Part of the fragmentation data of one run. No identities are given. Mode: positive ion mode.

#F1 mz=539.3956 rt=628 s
104.1063 24
131.0014 37
135.1141 14
142.0247 19
149.0113 13
149.1334 10
175.1459 14
184.0755 17
197.1169 29
203.1772 11
206.1220 14
222.1253 10
223.0488 10
231.1425 15
263.2327 12
295.1928 11
313.2044 9
313.2735 9
319.1942 33
331.2158 9
337.2050 29
338.2065 19
362.2570 57
362.7574 22
363.2603 14
369.3434 10
374.2568 39
374.7618 16
387.2396 8
397.3799 11
411.3653 11
412.3710 9
437.2677 16
509.2893 16
536.2758 68
537.2809 100

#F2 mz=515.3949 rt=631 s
109.1021 5
112.0273 29
123.1183 7
131.0009 28
149.0111 10
167.0264 5
184.0716 5
197.1168 8
206.1238 6
223.0469 29
231.1411 70
232.1537 6
233.1315 5
239.2338 7
240.1502 5
295.1938 14
296.1992 6
313.2043 24
313.2741 9
314.2076 7
331.2131 26
332.2121 7
337.2048 12
345.2095 8
350.2571 100
350.7577 39
351.2605 5
352.2545 8
362.2546 9
362.7550 5
369.2281 5
375.7668 5
387.2422 39
388.2411 8
405.2505 9
406.2652 5

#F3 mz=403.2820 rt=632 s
105.0701 7
107.0837 12
109.1011 7
131.0851 17
133.0968 7
137.1300 7
143.0829 7
145.0996 9
149.1306 9
156.0905 7
159.1190 8
161.1308 10
163.1414 6
169.0987 7
171.1166 7
175.1481 6
188.1049 6
197.1294 7
201.1632 9
213.1091 8
227.1780 10
228.1416 7
231.1681 8
243.1678 6
287.1868 7
295.1961 8
313.2529 12
317.1825 17
332.1551 13
332.2111 8
347.1889 7
373.1882 13
387.2038 6
401.2596 7
401.3454 6
403.2799 100

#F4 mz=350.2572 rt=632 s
109.1033 12
110.9487 12
112.0249 28
112.9926 16
121.0992 12
130.9996 58
133.0313 12
134.0779 11
149.0104 15
167.0213 31
179.1444 18
183.1022 12
185.1222 14
189.0065 13
193.0639 13
213.1246 16
216.1862 12
223.0457 99
240.1439 11
241.1102 12
255.1188 11
259.1303 13
275.0665 12
295.1908 62
301.2098 11
310.1643 12
313.2042 79
313.2720 20
314.2071 28
319.1963 14
324.2212 12
331.2112 100
332.2174 18
334.2928 16
334.3224 13
337.2117 18

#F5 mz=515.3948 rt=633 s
112.0278 31
131.0011 43
133.1033 14
134.9943 15
135.1138 17
137.0584 21
146.9815 15
149.0158 28
210.1260 37
223.0487 60
231.1408 100
239.2380 21
240.1462 17
295.1947 78
296.2008 27
313.2038 50
313.2758 24
319.2002 49
331.2173 27
337.2032 62
337.2670 24
338.2025 14
345.2033 34
350.2561 89
350.7594 51
351.2581 37
362.2547 27
362.7563 28
374.2595 30
374.7571 16
375.2616 35
375.7567 19
376.2557 15
387.2451 50
393.2353 16
406.2613 26

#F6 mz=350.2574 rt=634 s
98.9757 21
108.9910 16
112.0255 57
128.9880 15
130.9985 58
137.0602 13
139.1160 13
144.9746 15
149.0120 35
162.0924 13
171.0046 13
174.9931 16
183.0215 14
184.9837 14
185.0097 25
204.1246 23
210.0934 17
223.0500 41
231.1467 16
243.1356 14
245.2192 14
256.7650 13
275.1292 15
287.7222 13
293.1455 13
295.1955 58
296.1947 14
313.2035 100
314.2060 16
317.1742 23
319.1925 36
327.1565 16
331.2151 50
332.2152 15
335.3090 19
350.2599 20

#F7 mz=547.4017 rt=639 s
104.1073 11
109.1021 7
121.0987 5
130.9993 5
146.9818 7
175.1467 5
184.0729 45
185.0720 7
287.0678 5
293.1784 97
294.1837 13
295.1865 5
311.1896 100
312.1915 27
313.1979 9
321.2169 4
329.2006 42
330.2041 8
331.2061 6
339.2880 4
340.3017 5
341.3080 5
368.2817 6
398.2703 5
485.2628 6
486.2657 5
487.2763 10
488.2808 5
503.2424 4
521.2446 6
545.3512 4
545.3993 11
547.3962 6

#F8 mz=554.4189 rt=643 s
112.0273 33
121.1025 4
123.1159 5
131.0005 31
135.1157 7
149.0132 8
184.0765 6
197.1177 12
198.1273 12
206.1226 8
207.1335 12
223.0488 17
224.0515 4
243.1434 8
244.1493 83
265.2514 8
319.1913 7
321.2096 34
322.2121 7
337.2035 10
339.2209 52
339.2872 8
340.2250 9
357.2296 13
374.2524 5
375.2645 25
375.7682 16
376.2730 100
376.7734 49
377.2744 21
377.7745 6
395.2448 12
413.2579 9

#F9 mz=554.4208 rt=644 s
112.0260 14
131.0008 17
149.0126 5
198.1259 6
207.1320 12
223.0481 16
244.1503 42
265.2528 4
321.2097 27
322.2141 7
339.2209 46
339.2890 7
340.2230 8
357.2316 10
375.2653 7
375.7658 4
376.2732 100
376.7746 54
377.2752 17
395.2480 8
413.2552 4

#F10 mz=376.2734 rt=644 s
112.0272 19
131.0008 33
149.0114 14
198.1268 4
207.1318 7
223.0482 21
224.0490 4
244.1508 17
265.2537 4
319.1917 5
321.2099 69
322.2138 13
337.2038 6
339.2209 100
340.2236 23
341.2291 4
343.2115 5
357.2311 23
358.2331 5
376.2719 6

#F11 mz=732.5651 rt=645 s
244.1510 14
321.2108 4
339.2212 5
375.2655 6
376.2753 100
376.7761 46
377.2750 12
379.2836 94
380.2853 9

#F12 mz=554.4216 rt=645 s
112.0280 13
131.0016 20
149.0112 5
198.1264 4
207.1324 13
223.0484 15
244.1507 46
265.2535 5
321.2107 34
322.2128 9
339.2210 51
339.2887 7
340.2241 12
357.2302 12
376.2740 100
376.7741 58
377.2754 11
378.2722 4
395.2462 8
413.2575 7

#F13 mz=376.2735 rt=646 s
93.0697 4
95.0850 6
112.0269 20
112.9894 5
123.0450 7
131.0011 50
149.0104 14
149.1324 4
198.1263 5
207.1310 10
223.0490 21
244.1498 19
247.2400 4
265.2512 8
321.2106 71
322.2136 17
339.2209 100
339.2891 5
340.2218 22
341.2271 5
357.2309 23
358.2341 6
376.2733 6

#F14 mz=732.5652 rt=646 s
244.1508 14
321.2102 5
339.2211 6
376.2758 100
376.7766 58
377.2761 15
379.2836 97
380.2854 11

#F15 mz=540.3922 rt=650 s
112.0265 12
121.0997 4
131.0006 17
149.0120 5
149.1313 4
198.1257 9
207.1320 9
223.0484 20
244.1508 38
247.2433 4
265.2552 4
321.2102 38
322.2152 8
339.2207 48
339.2893 7
340.2229 10
357.2290 11
376.2738 77
376.7756 45
377.2750 16
395.2459 7
413.2565 6
436.2629 4
437.2681 10
438.2761 5
449.2337 5
450.2414 5
508.2506 4
509.2885 14
510.2895 8
537.2841 100
538.2874 94

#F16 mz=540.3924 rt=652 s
112.0274 5
131.0022 12
184.0720 7
198.1231 4
223.0476 5
244.1509 13
321.2059 13
339.2210 28
339.2884 4
357.2328 7
363.2629 4
375.2644 4
376.2726 34
376.7748 11
395.2433 4
397.3634 4
435.2186 5
436.2547 4
437.2684 9
438.2685 4
449.2305 10
450.2300 6
483.2480 6
509.2888 13
510.2921 15
537.2830 100
538.2868 99

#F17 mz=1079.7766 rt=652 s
367.1946 100
368.1976 27
723.4859 12
724.4879 7

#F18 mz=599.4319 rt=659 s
279.2291 10
319.1935 74
320.1976 13
337.2038 100
338.2083 18
355.2126 12
397.3659 6
543.3402 17
597.3945 4

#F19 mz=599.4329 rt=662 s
279.2314 7
319.1934 66
320.1972 15
337.2039 100
338.2088 20
355.2156 6
543.3401 16

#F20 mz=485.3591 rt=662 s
159.1176 1
187.0762 1
319.1922 1
321.2809 1
453.3651 2
454.3711 1
467.3527 1
469.3005 1
482.3641 1
483.3788 15
485.3598 100

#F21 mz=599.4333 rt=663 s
319.1941 90
320.1975 16
337.2046 100
338.2083 19
339.2082 7
355.2165 7
543.3389 15
597.4102 5

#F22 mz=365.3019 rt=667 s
93.0778 9
110.9773 13
114.9891 9
119.0146 8
119.0862 10
121.0993 9
128.9834 17
135.1167 17
153.0208 14
161.1259 9
166.1566 8
167.0087 8
168.0501 9
170.0735 8
172.9774 8
175.1486 15
177.1008 9
181.0264 9
215.0261 9
219.0411 10
241.1133 9
251.1102 9
279.1232 19
319.1927 99
320.1974 44
321.2101 26
323.2128 9
325.1715 15
331.2142 9
337.2046 100
338.2098 8
339.2183 26
347.1851 11
355.2213 19
357.2306 19
365.3025 58

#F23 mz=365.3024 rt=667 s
97.9690 10
107.0837 9
108.0464 6
109.1033 6
110.9730 6
128.9835 10
135.0499 6
149.0205 6
149.0673 10
161.1278 11
169.0967 6
174.9831 6
175.0226 6
188.0611 6
197.0666 6
202.1305 7
205.0014 7
248.1137 6
255.0775 6
260.1213 9
265.2500 9
269.1097 6
275.1722 7
281.1417 6
307.1512 10
319.1929 100
321.2076 11
331.2107 12
331.2795 6
337.2037 72
338.2103 20
339.2207 12
343.2071 7
344.3562 7
355.2110 7
365.3038 68

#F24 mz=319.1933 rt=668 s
84.1067 8
91.0539 9
95.0868 9
107.0798 8
109.0985 7
110.9776 15
113.0762 8
121.0271 8
123.0388 8
133.1021 9
134.1074 8
137.0929 8
147.1119 11
149.0625 8
153.0190 7
156.1676 8
162.0950 13
163.1228 8
175.1476 8
184.0839 8
189.1613 9
192.1056 7
195.0685 8
203.0556 7
213.0811 8
219.1903 8
225.1230 10
226.1454 9
227.1005 11
233.1053 8
239.0886 8
255.1411 10
273.1521 8
275.0897 10
293.1490 11
319.1947 100

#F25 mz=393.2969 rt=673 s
78.0873 12
123.0433 15
131.0822 11
132.0990 11
139.0032 11
145.0997 11
148.1259 12
153.0273 11
170.9958 29
173.0105 20
177.1166 11
181.0504 15
189.0046 16
190.0860 12
199.0257 20
203.0213 13
210.0327 11
241.0699 11
246.2205 11
317.9942 11
319.1999 21
322.2101 12
323.2513 11
325.1462 16
325.2180 11
329.1712 14
337.2051 15
345.2096 46
346.2166 17
347.1892 14
349.1805 13
357.2341 11
363.2236 24
364.2174 13
391.3193 12
393.2963 100

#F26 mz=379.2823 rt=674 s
95.0874 3
109.0986 5
118.0882 6
132.0961 3
133.0955 3
147.1151 4
163.1048 3
178.1644 3
185.1383 3
189.1623 3
205.1294 3
212.1435 4
225.1088 3
240.1593 3
244.1605 3
252.1929 3
259.1268 3
279.2134 3
287.2375 3
294.0659 4
295.1926 21
296.1978 3
297.2245 4
309.0784 3
313.2037 16
314.2072 5
331.2146 17
333.2513 4
339.2209 3
348.7498 3
349.2229 4
350.2158 3
358.2353 3
361.3119 4
377.2647 24
379.2813 100

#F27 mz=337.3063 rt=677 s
64.0697 5
97.1015 16
97.9866 5
111.0996 5
111.1136 9
135.1179 5
137.0998 6
147.1127 6
148.9944 5
165.0276 6
165.1319 6
170.9917 8
184.0972 5
187.1286 5
189.1584 5
193.1226 14
212.0363 5
215.1365 5
225.1168 5
241.1101 6
246.9081 5
249.1083 5
257.2456 17
258.2659 5
282.7173 6
295.1937 100
296.2003 16
299.1854 7
313.2031 88
314.2076 24
317.1953 6
321.1750 5
331.2136 96
332.2202 11
335.2503 16
337.3063 16

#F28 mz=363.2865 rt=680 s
112.9883 22
121.0094 21
130.9992 23
138.0101 14
148.9845 19
153.0009 23
153.0247 17
167.0380 22
169.0163 20
170.9917 15
172.9896 17
174.0705 15
178.1457 14
182.9916 18
184.9853 17
191.0125 18
201.0040 20
215.1426 14
223.0175 24
225.1734 16
227.0336 16
235.1031 15
279.2090 22
305.2555 17
307.2358 15
319.1968 49
320.1901 32
327.3713 14
331.2079 18
333.2505 26
337.2032 71
338.2151 25
339.2179 17
355.1906 17
357.2302 18
363.2841 100

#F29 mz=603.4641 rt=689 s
321.2090 71
322.2122 12
337.2052 5
339.2195 100
340.2233 25
357.2308 30
358.2326 4

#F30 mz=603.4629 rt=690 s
321.2089 76
322.2136 15
339.2200 100
340.2228 17
341.2236 5
357.2309 27
358.2316 5

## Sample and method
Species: Mus musculus
MS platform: maXis
Preparation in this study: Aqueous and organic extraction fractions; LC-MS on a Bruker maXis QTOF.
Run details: extract: aqueous
Project: Mouse dataset
Keywords: Mouse
